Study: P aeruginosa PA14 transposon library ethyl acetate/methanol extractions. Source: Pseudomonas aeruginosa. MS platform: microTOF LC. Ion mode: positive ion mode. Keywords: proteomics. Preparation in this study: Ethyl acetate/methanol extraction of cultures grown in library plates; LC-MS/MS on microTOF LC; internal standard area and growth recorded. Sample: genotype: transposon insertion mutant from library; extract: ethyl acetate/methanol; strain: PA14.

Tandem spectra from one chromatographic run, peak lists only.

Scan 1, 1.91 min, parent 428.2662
70.0670 14; 101.0695 6; 102.0715 4; 110.0787 6; 130.0572 5; 131.0470 4; 147.0781 21; 148.0916 5; 169.1365 4; 170.0847 4; 177.0794 5; 181.0968 5; 183.1458 11; 184.1546 8; 195.1161 4; 196.0878 5; 211.1382 6; 213.0961 5; 217.1194 25; 219.0453 5; 220.1125 7; 227.1080 15; 228.1211 4; 229.1418 9; 241.1308 6; 244.1309 100; 245.1381 26; 246.1449 6; 253.0932 4; 258.1476 5; 263.1176 6; 265.1375 4; 293.1355 5; 300.1228 4; 314.1772 19; 329.2235 8

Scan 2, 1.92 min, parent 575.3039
70.0659 8; 101.0695 5; 120.0814 22; 126.0609 4; 129.1061 5; 181.0711 10; 187.1110 4; 195.1161 8; 215.1417 6; 216.1029 15; 217.1347 100; 218.1318 5; 226.1248 16; 231.1119 9; 234.1067 11; 244.1367 7; 245.1318 26; 262.1266 5; 301.2555 6; 311.1931 5; 313.1597 8; 316.1646 6; 323.1750 7; 330.1841 6; 331.1649 48; 332.1619 8; 341.1725 6; 353.2028 5; 357.1669 5; 411.2035 5; 422.1976 6; 428.2143 66; 429.2166 16; 434.1465 6; 436.1941 6; 470.2288 6

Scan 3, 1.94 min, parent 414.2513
70.0665 10; 84.0441 2; 86.0970 5; 98.0615 2; 115.0887 5; 120.0586 2; 125.0683 2; 130.0541 18; 131.0569 3; 143.1189 22; 147.0796 63; 148.0818 4; 171.1429 4; 183.1701 2; 186.1322 2; 189.0654 2; 204.1193 2; 209.0871 2; 213.1243 3; 217.1322 2; 227.1059 21; 228.1115 4; 229.0915 2; 230.0907 2; 234.0770 2; 241.1311 2; 244.0072 3; 244.1323 100; 245.1351 16; 246.1281 2; 261.1160 2; 265.1483 2; 283.1392 2; 284.1483 2; 325.1656 2; 357.2396 2

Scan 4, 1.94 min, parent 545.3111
70.0664 11; 74.0591 7; 119.0840 25; 157.0929 7; 162.0606 7; 169.0640 9; 171.1124 8; 181.1022 6; 185.0901 11; 195.0897 9; 196.0791 6; 198.1193 6; 199.1078 9; 203.0968 6; 205.1041 6; 213.0955 7; 214.0931 9; 215.1422 100; 216.1480 10; 226.1183 10; 230.1175 47; 241.0816 6; 241.1509 6; 244.1338 32; 245.1163 8; 252.1044 6; 258.1120 6; 279.1103 8; 284.1230 6; 292.1437 8; 311.1373 6; 316.1870 12; 331.1666 20; 338.1541 6; 378.7322 7; 380.1724 6

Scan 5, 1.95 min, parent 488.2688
74.0613 10; 86.0928 9; 120.0819 61; 130.0462 19; 147.0870 11; 148.0673 14; 152.0611 9; 160.0707 10; 171.0819 14; 176.0718 9; 183.1596 13; 184.1288 12; 195.1144 22; 197.1326 15; 203.1085 14; 210.0924 9; 213.0894 9; 217.1398 60; 226.1241 31; 227.1270 15; 229.1547 28; 230.1539 10; 244.1308 100; 245.1235 10; 246.1312 10; 256.1446 9; 258.1099 16; 259.0984 11; 276.1263 11; 304.1613 9; 332.1564 10; 332.6909 9; 341.1865 99; 342.1943 19; 356.1562 12; 373.2272 12

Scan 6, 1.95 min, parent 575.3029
115.0905 16; 119.0898 9; 120.0857 41; 136.0780 10; 141.0597 11; 159.0763 11; 167.1220 13; 177.0966 9; 178.1329 12; 197.1248 14; 198.1246 13; 209.0774 10; 216.0941 9; 217.1360 100; 218.1447 9; 226.1230 31; 227.1126 19; 230.1249 9; 234.1117 22; 244.1331 12; 245.1302 79; 246.1323 14; 252.1412 14; 297.1656 12; 308.1427 11; 314.1443 23; 319.0798 10; 331.1676 62; 333.1794 10; 341.1793 13; 342.1862 16; 410.1995 12; 428.2168 57; 429.2210 26; 430.2045 10; 454.2286 13

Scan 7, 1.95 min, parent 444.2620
70.0653 9; 98.0615 7; 128.1088 7; 130.0535 16; 133.0687 7; 138.0479 7; 147.0815 31; 148.0790 8; 153.1035 8; 155.0809 9; 169.1339 15; 173.1298 24; 184.0251 8; 185.0895 7; 185.1660 17; 195.1105 7; 196.0613 8; 199.1209 7; 203.0934 7; 213.1276 16; 214.1304 8; 218.1409 7; 227.1121 14; 229.1428 7; 230.1160 33; 231.1038 18; 244.1304 100; 245.1319 19; 246.1152 8; 251.1447 7; 259.0704 7; 320.1282 7; 322.1499 8; 332.1619 9; 342.1627 7; 348.2971 8

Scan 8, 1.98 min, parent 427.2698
70.0685 20; 99.0610 16; 126.0564 10; 134.1022 9; 136.0963 11; 140.0844 13; 147.0798 11; 155.1175 11; 167.1375 9; 169.1381 17; 170.0428 11; 172.0100 10; 183.1534 53; 186.1490 10; 195.1159 20; 197.1331 23; 198.1098 10; 199.1069 10; 211.1431 17; 212.0921 11; 215.1476 9; 217.1171 100; 225.0952 11; 229.1080 10; 233.1314 12; 244.1342 16; 245.1046 24; 267.1410 10; 284.1260 10; 290.1200 20; 292.1429 11; 302.0299 10; 314.1755 89; 315.1793 12; 341.1249 10; 356.0951 12

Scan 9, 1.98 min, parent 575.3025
70.0685 10; 72.0780 5; 74.0611 6; 110.0718 7; 120.0858 30; 143.0763 5; 181.1051 7; 185.0571 6; 187.1084 16; 197.1331 6; 198.1195 8; 216.1222 6; 217.1344 100; 218.1432 5; 226.1198 19; 227.1163 14; 234.1135 17; 244.1335 12; 244.8861 7; 245.1335 15; 246.1383 11; 253.1232 7; 262.1153 5; 268.0824 6; 305.1617 10; 313.1438 7; 314.1364 8; 323.1717 14; 331.1627 46; 332.1674 12; 343.1882 5; 359.1566 7; 360.1792 5; 421.1499 7; 428.2129 77; 429.2248 12

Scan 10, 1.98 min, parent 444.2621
70.0672 9; 72.0780 3; 85.1019 3; 86.0987 8; 118.0692 3; 130.0543 8; 132.1199 3; 136.0731 3; 147.0762 22; 159.0718 3; 173.1281 23; 174.1373 3; 198.1223 3; 211.1463 3; 213.1438 9; 215.1322 5; 227.1058 18; 229.1570 5; 230.1141 12; 231.0984 17; 240.1120 3; 244.1318 100; 245.1298 10; 246.1408 3; 247.0453 7; 251.1433 4; 253.1481 3; 261.1317 3; 263.1039 4; 268.1554 3; 270.1108 4; 293.0259 4; 316.1596 3; 344.1807 4; 368.1999 3; 397.2227 3

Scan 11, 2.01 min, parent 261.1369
70.0685 8; 96.0456 6; 98.0592 20; 107.0514 96; 108.0539 14; 112.0735 10; 113.0720 17; 114.0525 5; 119.0513 7; 121.0671 5; 136.0787 100; 137.0750 9; 153.0632 10; 154.0757 41; 155.0868 35; 156.0993 7; 159.0718 7; 167.1545 5; 172.0685 6; 183.1523 8; 188.1080 15; 189.0999 7; 215.1289 6; 217.1059 9; 230.1145 8; 231.1406 10; 242.1409 8

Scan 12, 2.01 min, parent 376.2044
70.0685 10; 86.0984 10; 100.0275 8; 113.8688 9; 116.0719 9; 120.0792 10; 130.0782 9; 136.0766 30; 153.1072 25; 154.1030 18; 155.0841 48; 160.1266 9; 167.0886 9; 170.0677 9; 183.0773 21; 193.1340 17; 195.1158 8; 220.1405 11; 221.1251 8; 227.0904 8; 229.1567 85; 233.1261 22; 239.1331 37; 241.1575 10; 245.1109 13; 265.0748 8; 267.1751 8; 277.1430 8; 279.1307 13; 294.1841 14; 295.1779 9; 300.1607 8; 312.1915 100; 313.1851 14; 332.1670 8; 368.1386 9

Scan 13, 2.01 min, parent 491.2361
70.0631 12; 86.0984 9; 88.0372 5; 100.0403 5; 116.0762 5; 120.0869 6; 125.0679 7; 130.0491 7; 147.0788 11; 152.0134 5; 154.0535 8; 171.0773 18; 181.0943 10; 182.0458 41; 183.0574 6; 183.1493 14; 189.1300 4; 195.1102 7; 199.0805 6; 201.1084 5; 217.1346 28; 227.1078 5; 228.1463 5; 229.1591 100; 230.1543 11; 244.1308 39; 245.1333 21; 246.0388 13; 246.1275 10; 250.1203 5; 263.0742 11; 266.1031 5; 272.1362 5; 341.1816 43; 342.1873 8; 377.1945 5

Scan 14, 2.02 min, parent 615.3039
129.1050 12; 139.0901 2; 150.0618 4; 153.1020 2; 181.1006 6; 195.1185 4; 199.1038 2; 205.0966 5; 209.0938 7; 214.1297 2; 222.1271 5; 223.1105 5; 226.1321 2; 227.1069 4; 229.1599 4; 240.1347 16; 247.1134 100; 248.1155 9; 249.1088 8; 258.1435 2; 286.1495 4; 323.1675 3; 333.1551 4; 340.1456 2; 341.1798 4; 351.1704 13; 352.1694 4; 358.1456 4; 365.1850 2; 368.1676 2; 369.1760 17; 370.1818 4; 376.1536 2; 377.1553 2; 466.2322 3; 597.2881 2

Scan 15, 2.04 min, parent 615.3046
70.0634 3; 129.1047 11; 139.0873 3; 150.0612 6; 167.0806 3; 181.1016 4; 195.1115 5; 205.0962 6; 209.0943 6; 213.0930 4; 222.1279 10; 223.1132 4; 240.1351 15; 241.1318 3; 244.1337 3; 247.1144 100; 248.1165 14; 249.1102 5; 258.1104 4; 268.1373 2; 278.1565 3; 286.1458 9; 333.1608 4; 339.2065 2; 340.1395 2; 341.1878 3; 351.1689 13; 352.1642 4; 368.1656 5; 369.1787 20; 370.1828 2; 371.2234 3; 376.1601 3; 386.1764 4; 407.1975 2; 466.2303 3

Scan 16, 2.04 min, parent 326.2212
70.0664 15; 82.0663 3; 83.0624 3; 84.0451 5; 86.0986 6; 98.0550 3; 100.0341 4; 114.0050 3; 116.0723 12; 117.0742 5; 118.0833 3; 120.0794 3; 136.0704 3; 157.1007 3; 166.1181 3; 172.0437 12; 183.1542 8; 190.0361 5; 191.0452 3; 199.1161 3; 200.1608 3; 209.0910 3; 213.1269 100; 214.1312 10; 215.1409 11; 229.1587 6; 239.0370 2; 244.1357 3; 248.0987 3; 252.0295 3; 254.1590 2; 269.1878 3; 271.1072 2; 272.1367 4; 276.1681 3; 297.0882 2

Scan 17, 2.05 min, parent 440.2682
70.0633 9; 86.0969 9; 100.0659 12; 107.0636 8; 116.0695 8; 125.0722 11; 130.1075 9; 143.0955 10; 167.0810 16; 183.1521 12; 184.1134 16; 195.0835 15; 196.0600 59; 197.1260 9; 203.1113 14; 205.0964 9; 211.1461 29; 212.1057 100; 213.1104 22; 228.1756 12; 229.1458 16; 230.1164 56; 231.1216 14; 244.1354 19; 245.1559 8; 248.0987 11; 264.1477 9; 277.1328 8; 308.1622 13; 309.1725 12; 310.1458 14; 323.1570 14; 325.1767 10; 326.2075 20; 327.1680 32; 329.1772 14

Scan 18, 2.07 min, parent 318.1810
70.0687 4; 84.0806 16; 86.0987 9; 114.0753 5; 118.0626 5; 120.0806 10; 121.0944 4; 125.0722 18; 129.1062 10; 130.0733 13; 139.0832 5; 143.0270 5; 147.1142 6; 153.1015 13; 155.0226 4; 160.0769 11; 161.0963 4; 173.0922 5; 176.1035 5; 181.0989 15; 184.1114 4; 186.0929 5; 195.1074 5; 198.1236 4; 199.1212 4; 203.1196 10; 224.1404 5; 226.1594 9; 227.1204 50; 228.1245 7; 244.1678 32; 254.1259 4; 270.1218 5; 282.1418 4; 300.1715 100; 301.1716 14

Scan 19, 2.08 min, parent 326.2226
69.0745 2; 70.0661 6; 71.0645 1; 84.0412 2; 86.0973 7; 87.0832 1; 98.0614 7; 116.0734 12; 127.0909 2; 165.0765 2; 167.1631 3; 167.9965 1; 172.0474 5; 175.1172 1; 180.0862 1; 181.1011 2; 183.1491 10; 184.1591 1; 185.1680 5; 190.0305 5; 204.1301 1; 208.1107 2; 213.1268 100; 214.1292 14; 215.1460 4; 217.0032 2; 221.1636 2; 229.1579 9; 230.1573 1; 234.8967 1; 235.1215 2; 241.0616 2; 249.1039 1; 270.1952 2; 274.1278 2; 296.1663 1

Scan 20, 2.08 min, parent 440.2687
70.0661 9; 72.0782 5; 86.0960 8; 116.0765 6; 150.0633 4; 167.0844 25; 168.0874 8; 171.0776 14; 183.1521 28; 184.1094 33; 185.0987 5; 190.1008 4; 192.9942 4; 195.0777 8; 196.0618 40; 197.0710 4; 211.1463 28; 212.1068 100; 213.0989 19; 214.0971 7; 217.0937 4; 229.1537 23; 230.1168 34; 264.1287 4; 283.1454 5; 287.1752 5; 308.1660 12; 310.1422 12; 325.1871 5; 326.1766 8; 327.1676 39; 328.1643 5; 329.1686 6; 339.0921 5; 343.2126 8; 354.6780 5

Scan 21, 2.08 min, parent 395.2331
102.0523 10; 110.0754 76; 120.0795 10; 145.0849 10; 149.0500 19; 155.0949 100; 160.0867 22; 164.0708 11; 171.1004 10; 176.0886 10; 181.0997 14; 191.0776 15; 197.1336 12; 204.0755 10; 206.1293 11; 209.0937 17; 211.1499 13; 217.1195 44; 220.1173 11; 221.1104 30; 246.0851 10; 248.1114 10; 249.1031 24; 252.0702 11; 266.1302 61; 267.1306 14; 275.1101 11; 300.1494 11; 301.1347 11; 305.2404 11; 315.1676 13; 322.1819 15; 328.1467 16; 339.2130 14; 345.1619 15; 363.1878 17

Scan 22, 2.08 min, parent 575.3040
70.0659 10; 172.1107 10; 173.0988 8; 190.1536 9; 199.1163 9; 201.1198 8; 209.0496 8; 213.1266 14; 214.1116 10; 215.1436 13; 216.1070 16; 217.1355 99; 218.1437 17; 226.1214 65; 229.0873 14; 230.1219 9; 234.1087 27; 237.1293 8; 245.1319 50; 246.1350 19; 253.1577 9; 313.1449 14; 314.1431 9; 323.1759 14; 331.1675 50; 332.1728 11; 341.2011 13; 363.1547 8; 373.2076 9; 390.2297 10; 399.1313 10; 428.2141 100; 429.2133 15; 430.2246 16; 436.4474 10; 575.2992 9

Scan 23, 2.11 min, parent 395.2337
70.0673 27; 86.0988 14; 110.0752 77; 111.0776 9; 120.0843 13; 123.0565 8; 155.0970 76; 156.1015 10; 165.0952 8; 167.1521 10; 168.1011 8; 176.0854 14; 183.1470 11; 208.1107 19; 209.0933 11; 211.1445 17; 213.0966 8; 217.1226 59; 220.1131 9; 221.1067 11; 235.1281 13; 245.1219 21; 246.1278 8; 248.1161 9; 249.0994 43; 266.1292 100; 276.1729 9; 296.1559 10; 301.1456 9; 315.1756 8; 322.1794 9; 328.1423 21; 334.1927 9; 345.1722 17; 356.9510 8; 363.1884 18

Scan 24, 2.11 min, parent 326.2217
70.0647 23; 73.0774 7; 84.0823 6; 86.0929 8; 116.0725 7; 135.1133 10; 146.0305 25; 150.1037 7; 163.0278 7; 172.0475 14; 175.0332 6; 180.0523 6; 181.1048 14; 183.1513 35; 185.1707 7; 186.0367 8; 190.0308 12; 195.0810 8; 196.1061 8; 207.1244 21; 208.1094 17; 209.0995 10; 211.0963 6; 213.1255 100; 214.1256 11; 215.1452 30; 219.1307 7; 227.1183 6; 229.1600 16; 230.1600 8; 234.1065 7; 239.0573 7; 274.1283 7; 276.1726 6; 300.1068 7; 322.1778 11

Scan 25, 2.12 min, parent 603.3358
70.0678 3; 130.0535 2; 136.0767 4; 139.0459 1; 147.0789 6; 169.1369 9; 170.1350 4; 197.1321 18; 198.1361 3; 217.0816 1; 227.1053 7; 229.1497 2; 231.1029 1; 233.1342 5; 234.1302 1; 235.1414 2; 236.1394 1; 244.1324 100; 245.1327 12; 261.1244 5; 262.1266 1; 326.1752 1; 342.1764 3; 360.1968 6; 361.1880 2; 407.1937 11; 408.2020 2; 457.2392 2; 504.2477 4; 505.2474 2

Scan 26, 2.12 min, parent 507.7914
110.0723 18; 132.1001 15; 155.0943 30; 163.0867 20; 169.1412 17; 180.1125 46; 181.0937 26; 183.1554 19; 185.0817 14; 191.0898 29; 207.1202 17; 208.1110 49; 209.0931 18; 213.1206 17; 217.1232 96; 227.1009 20; 233.1082 17; 235.1250 28; 237.1199 18; 246.1305 15; 262.1163 14; 263.1360 17; 265.1071 15; 266.1252 61; 314.1732 100; 315.1767 18; 316.1835 15; 318.1756 17; 337.1823 16; 346.1610 19; 362.1873 17; 363.1747 55; 446.2197 18; 473.2334 27; 474.2114 43; 491.2393 26

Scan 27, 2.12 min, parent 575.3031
98.0655 11; 120.0867 30; 153.1005 10; 157.0691 13; 167.1024 10; 180.0780 12; 194.1208 11; 195.1149 19; 199.0717 15; 215.1407 25; 217.1292 91; 218.1402 25; 226.1206 43; 228.0703 11; 229.1537 21; 230.1151 45; 234.1138 26; 235.2001 10; 243.1348 11; 244.1331 20; 245.1296 81; 246.1339 17; 267.1450 10; 271.0974 11; 273.1477 11; 276.8365 11; 295.1805 14; 304.2395 17; 314.6667 11; 331.1602 73; 332.1507 14; 345.6736 11; 428.2127 100; 429.2088 23; 470.2374 14; 496.7481 15

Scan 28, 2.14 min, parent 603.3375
70.0676 2; 130.0526 2; 136.0789 8; 147.0791 12; 169.1364 13; 170.1397 1; 197.1303 13; 198.1328 2; 226.1203 1; 227.1062 5; 231.1043 1; 233.1323 8; 244.1326 100; 245.1325 9; 246.1343 1; 261.1258 8; 342.1822 2; 343.1859 1; 346.1332 1; 360.1900 5; 407.1928 8; 408.1940 1; 457.2459 1; 504.2442 3; 505.2421 1

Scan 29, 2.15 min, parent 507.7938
70.0667 11; 101.0696 9; 110.0736 12; 155.0991 19; 159.0964 10; 180.1199 6; 181.0967 9; 191.0818 8; 195.1163 11; 199.1139 10; 208.1073 10; 213.1282 6; 217.1189 100; 235.1247 8; 237.1236 14; 246.1302 7; 266.1258 27; 272.1440 9; 286.1405 6; 302.1621 6; 314.1726 41; 319.6753 6; 328.1675 6; 337.2000 6; 339.1955 8; 345.1700 21; 346.1532 14; 351.1938 6; 363.1755 23; 431.2365 5; 446.2156 14; 473.2215 13; 474.2149 18; 475.2141 7; 476.2662 7; 491.2440 9

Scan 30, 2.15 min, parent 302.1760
70.0663 23; 71.0733 6; 72.0810 12; 84.0429 13; 86.0945 14; 98.0615 16; 101.0696 7; 126.0539 7; 130.0552 14; 131.0545 7; 136.0780 51; 147.0772 10; 148.0713 6; 152.0876 8; 156.0800 6; 158.0931 7; 166.0973 8; 169.1347 51; 182.0848 7; 197.1293 32; 198.1253 10; 199.1345 8; 203.1042 11; 217.1310 9; 227.1054 30; 228.1088 14; 233.1295 100; 234.1353 12; 235.1284 11; 236.1382 15; 244.1259 16; 260.7866 6; 261.1250 16; 278.1528 6; 282.1642 6; 300.1838 7

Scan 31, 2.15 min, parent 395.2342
70.0677 16; 86.0979 10; 110.0738 46; 111.0775 8; 147.0802 7; 155.0962 60; 171.1089 6; 176.0802 23; 181.0982 17; 202.1116 6; 207.1154 12; 213.1197 9; 217.1197 47; 221.1081 9; 226.1298 8; 227.0769 6; 235.1279 8; 244.1287 6; 245.1340 7; 248.1108 6; 249.1004 25; 250.1025 16; 266.1249 100; 276.1259 7; 284.1565 10; 293.1937 8; 300.1507 6; 301.1454 11; 314.1724 14; 321.1097 6; 322.1869 17; 327.1571 9; 328.1433 11; 339.2047 7; 345.1666 13; 363.1814 9

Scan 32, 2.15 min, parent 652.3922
86.0964 3; 126.0559 2; 180.1143 6; 181.0990 10; 183.1541 3; 195.1125 2; 198.1249 2; 207.1027 2; 208.1116 15; 209.0971 7; 211.1473 6; 213.1257 2; 217.1195 31; 218.1246 2; 226.1215 8; 276.1759 11; 294.1827 3; 296.1615 5; 304.1646 2; 314.1745 100; 315.1750 16; 316.1788 5; 321.1949 6; 322.1810 15; 323.1743 3; 339.2045 21; 340.2069 5; 391.2364 4; 419.2287 5; 427.2564 5; 428.2603 2; 436.2576 2; 437.2611 2; 524.3038 2; 634.3546 9; 635.3660 4

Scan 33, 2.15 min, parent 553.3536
70.0634 2; 86.0963 3; 101.0760 2; 116.0766 4; 147.0758 11; 148.0654 3; 168.0958 2; 169.1469 3; 183.1502 24; 184.1229 2; 185.0959 2; 197.1301 7; 211.1488 27; 212.1031 8; 213.1218 7; 217.1210 3; 227.1006 7; 229.1582 15; 230.1193 4; 231.1026 2; 232.0628 3; 237.0804 2; 244.1320 100; 245.1339 13; 277.1595 2; 286.1777 2; 292.2051 2; 310.2165 2; 327.1591 2; 328.2143 3; 340.1966 2; 343.2040 2; 369.2168 2; 407.2651 2; 476.2514 3; 553.3522 2

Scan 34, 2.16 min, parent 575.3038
70.0692 8; 101.0737 15; 120.0818 13; 130.0931 9; 131.0545 7; 159.0804 6; 170.1348 9; 203.1026 8; 209.0943 7; 215.1389 9; 216.1029 6; 217.1341 100; 218.1376 7; 226.1212 33; 227.1150 7; 229.1458 15; 230.1157 15; 234.1073 22; 244.1340 30; 245.1323 52; 246.1322 10; 262.1514 7; 289.1498 6; 292.1002 7; 314.1533 12; 318.1470 7; 323.1692 18; 324.1666 6; 331.1643 45; 332.1718 15; 354.1024 7; 365.7346 8; 396.2083 7; 428.2141 77; 429.2148 20; 430.2118 10

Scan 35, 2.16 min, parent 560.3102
70.0671 3; 86.0987 6; 87.0989 2; 102.0588 3; 120.0795 2; 140.0696 4; 141.1036 2; 158.0851 3; 159.0829 2; 168.0678 3; 170.1099 2; 181.1019 2; 185.0962 4; 186.0945 2; 187.0780 2; 197.1307 2; 199.1089 7; 203.1069 38; 204.1077 2; 209.0959 2; 211.1431 2; 215.1389 2; 217.1215 100; 218.1251 9; 231.1013 45; 232.1047 8; 245.1199 6; 246.1205 3; 316.1638 3; 318.1523 2; 326.1813 2; 330.2095 5; 344.1795 3; 360.1995 3; 392.1725 2; 409.7449 2

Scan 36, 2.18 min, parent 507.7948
70.0667 18; 110.0735 23; 155.0981 27; 181.0977 24; 183.1488 8; 191.0870 32; 195.1157 18; 199.1151 11; 208.1123 9; 209.1014 8; 217.1193 100; 218.1261 8; 226.1183 8; 233.1122 8; 235.1232 12; 237.1235 12; 246.1227 12; 266.1277 43; 296.1634 8; 300.1459 11; 314.1743 83; 315.1826 13; 327.1552 10; 328.1838 16; 337.1915 10; 339.1995 11; 345.1677 14; 346.1543 34; 363.1777 72; 364.1842 12; 446.2170 27; 473.2297 17; 474.2114 40; 475.2129 15; 476.2564 8; 491.2353 18

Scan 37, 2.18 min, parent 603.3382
70.0656 1; 126.0608 1; 130.0545 1; 136.0800 2; 147.0784 6; 164.0746 1; 169.1344 11; 197.1303 15; 198.1344 3; 203.1055 1; 217.1182 2; 227.1031 5; 231.0947 1; 233.1324 9; 244.1321 100; 245.1338 7; 261.1257 9; 262.1286 2; 326.1774 1; 342.1864 1; 343.1839 1; 360.1901 2; 361.1995 1; 407.1960 7; 408.2015 1; 441.2440 1; 457.2448 2; 489.2302 2; 504.2489 6

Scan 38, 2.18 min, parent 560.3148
70.0674 3; 86.0982 8; 87.1009 1; 102.0534 1; 140.0714 4; 142.0828 1; 158.0839 3; 159.0829 1; 168.0651 3; 169.0982 3; 185.0926 2; 186.0837 1; 199.1099 3; 203.1063 40; 204.1056 2; 211.1481 2; 212.1068 2; 213.0917 1; 217.1208 100; 218.1243 17; 219.1261 1; 231.1008 85; 232.1035 4; 233.1015 1; 244.1290 2; 245.1190 4; 246.1213 1; 263.1531 1; 312.1791 1; 328.1592 2; 330.2064 5; 344.1902 2; 368.1848 2; 441.2269 2

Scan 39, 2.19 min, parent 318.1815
70.0656 15; 71.0698 12; 79.0573 12; 84.0820 12; 102.0939 23; 120.0822 31; 125.0777 12; 128.1374 10; 135.0092 11; 135.0981 15; 137.0833 10; 143.0802 19; 147.1125 17; 153.1096 39; 163.0924 11; 170.0597 13; 170.1345 10; 173.1016 22; 176.0968 10; 181.0967 29; 185.1108 10; 201.1358 11; 204.0753 10; 209.1323 11; 215.1385 12; 217.1308 18; 222.1433 10; 226.1617 14; 227.1239 36; 228.1307 15; 244.1688 56; 255.1185 28; 258.1475 11; 262.0536 9; 300.1707 100; 301.1669 33

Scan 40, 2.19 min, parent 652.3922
101.0742 5; 154.0558 2; 180.1100 3; 181.1016 5; 183.1495 2; 195.1161 3; 198.1243 4; 199.1225 2; 207.1054 2; 208.1114 18; 209.1000 5; 211.1548 2; 217.1200 26; 218.1229 4; 226.1198 7; 227.1299 2; 252.1813 2; 276.1718 7; 277.1737 2; 296.1630 4; 303.1739 3; 314.1744 100; 315.1777 13; 316.1764 4; 321.1934 7; 322.1765 15; 323.1761 4; 324.1889 3; 339.2043 18; 419.2271 5; 419.8434 3; 427.2533 9; 436.2618 3; 634.3613 7; 635.3477 10; 636.3422 3
